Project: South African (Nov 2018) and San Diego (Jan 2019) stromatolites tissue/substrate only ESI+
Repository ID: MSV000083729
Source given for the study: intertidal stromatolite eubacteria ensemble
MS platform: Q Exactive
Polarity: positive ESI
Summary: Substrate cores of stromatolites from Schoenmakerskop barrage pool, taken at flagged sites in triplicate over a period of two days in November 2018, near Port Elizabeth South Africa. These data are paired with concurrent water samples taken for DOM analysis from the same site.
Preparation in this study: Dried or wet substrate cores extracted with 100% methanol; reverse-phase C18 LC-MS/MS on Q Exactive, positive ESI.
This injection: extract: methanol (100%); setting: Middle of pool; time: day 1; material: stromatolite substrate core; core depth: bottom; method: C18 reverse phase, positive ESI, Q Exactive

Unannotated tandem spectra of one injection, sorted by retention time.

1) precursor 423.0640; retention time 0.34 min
**++++ (above 50% of base peak)** 365.1056
**+++ (15-50%)** 203.0526
**++ (4-15%)** 80.9481, 185.0421
**+ (below 4%)** 165.0009

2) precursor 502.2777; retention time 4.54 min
**++++ (above 50% of base peak)** 458.2874
**+++ (15-50%)** 159.0049, 161.0205, 399.2141
**++ (4-15%)** 125.0170, 126.0247, 127.0326, 185.0979, 213.0153, 217.0702, 277.1803, 502.2799
**+ (below 4%)** 105.0007, 109.1014, 129.0480, 130.1464, 135.9916, 141.0543, 184.0904, 186.1062, 215.0311, 231.0266, 233.0417, 302.9187, 306.7018

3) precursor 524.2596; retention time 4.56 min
**++++ (above 50% of base peak)** 191.0488, 437.1910
**++ (4-15%)** 165.0096, 192.0563, 421.1975, 524.2574
**+ (below 4%)** 112.0145, 137.0300, 332.3459, 480.2695

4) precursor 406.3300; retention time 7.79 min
**++++ (above 50% of base peak)** 360.3235, 406.3290
**++ (4-15%)** 103.4310, 144.2236, 156.7618, 206.4134, 360.2812

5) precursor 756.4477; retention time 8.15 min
**++++ (above 50% of base peak)** 756.4478
**++ (4-15%)** 444.2545, 594.3589, 626.3852
**+ (below 4%)** 153.0523, 204.0818, 205.1201, 246.0922, 335.1833, 371.2563, 416.2240, 430.2388, 538.3337, 570.3524, 576.3515, 594.2706, 596.3758, 608.3762, 738.4363

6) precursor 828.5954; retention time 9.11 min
**++++ (above 50% of base peak)** 741.5272
**+++ (15-50%)** 347.2193, 828.5920
**++ (4-15%)** 459.2721, 587.4253
**+ (below 4%)** 85.0286, 91.8648, 104.0637, 113.0599, 160.1673, 184.0735, 319.2242, 331.8197, 391.9869, 524.5854, 586.8801, 685.5014, 725.5315, 769.5095, 780.7661

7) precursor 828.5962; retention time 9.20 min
**++++ (above 50% of base peak)** 741.5279
**+++ (15-50%)** 347.2191, 828.5970
**++ (4-15%)** 459.2704, 587.4274, 769.5192
**+ (below 4%)** 80.9011, 85.0286, 113.0595, 184.0738, 196.9531, 212.2521, 264.8002, 286.9893, 347.2613, 363.1906, 402.7653, 591.1785, 605.0475, 685.5001, 725.5334, 739.0001, 760.4938, 779.4822

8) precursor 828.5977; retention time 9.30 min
**++++ (above 50% of base peak)** 741.5287
**+++ (15-50%)** 828.5922
**++ (4-15%)** 91.8642, 137.0916, 158.0341, 184.0735, 203.1882, 329.2090, 347.2194, 348.0204, 417.2980, 459.2729, 555.5901, 639.9594, 723.5106, 725.5302, 760.4838, 769.5227

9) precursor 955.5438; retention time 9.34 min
**++++ (above 50% of base peak)** 513.1772, 555.1886, 572.1918, 627.2088, 645.2190
**+++ (15-50%)** 523.1561
**++ (4-15%)** 347.9963, 409.6583, 463.2046, 551.1936, 573.2001, 575.3546, 595.1880, 677.2449
**+ (below 4%)** 114.9706, 280.2235, 411.2780

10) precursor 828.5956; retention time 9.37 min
**++++ (above 50% of base peak)** 741.5283
**+++ (15-50%)** 184.0735, 828.5978
**++ (4-15%)** 86.0967, 91.8707, 113.0593, 142.8827, 171.1421, 329.2091, 347.2190, 459.2746, 478.5031, 723.5120, 725.5359, 769.5213
**+ (below 4%)** 203.2523

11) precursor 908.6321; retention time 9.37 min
**++++ (above 50% of base peak)** 552.5353
**+++ (15-50%)** 266.2846, 284.2955, 570.5461
**++ (4-15%)** 81.0702, 95.0854, 109.1012, 254.2838, 286.2745, 534.5283
**+ (below 4%)** 76.0907, 79.0485, 83.0858, 97.1014, 111.1170, 194.8808, 200.8876, 247.8431, 259.9750, 444.4205, 563.9442, 701.7250, 792.3510, 902.0231

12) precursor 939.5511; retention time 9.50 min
**++++ (above 50% of base peak)** 556.1959, 629.2261
**+++ (15-50%)** 497.1792
**++ (4-15%)** 569.2020
**+ (below 4%)** 80.9580, 136.8907, 557.3870, 587.2124
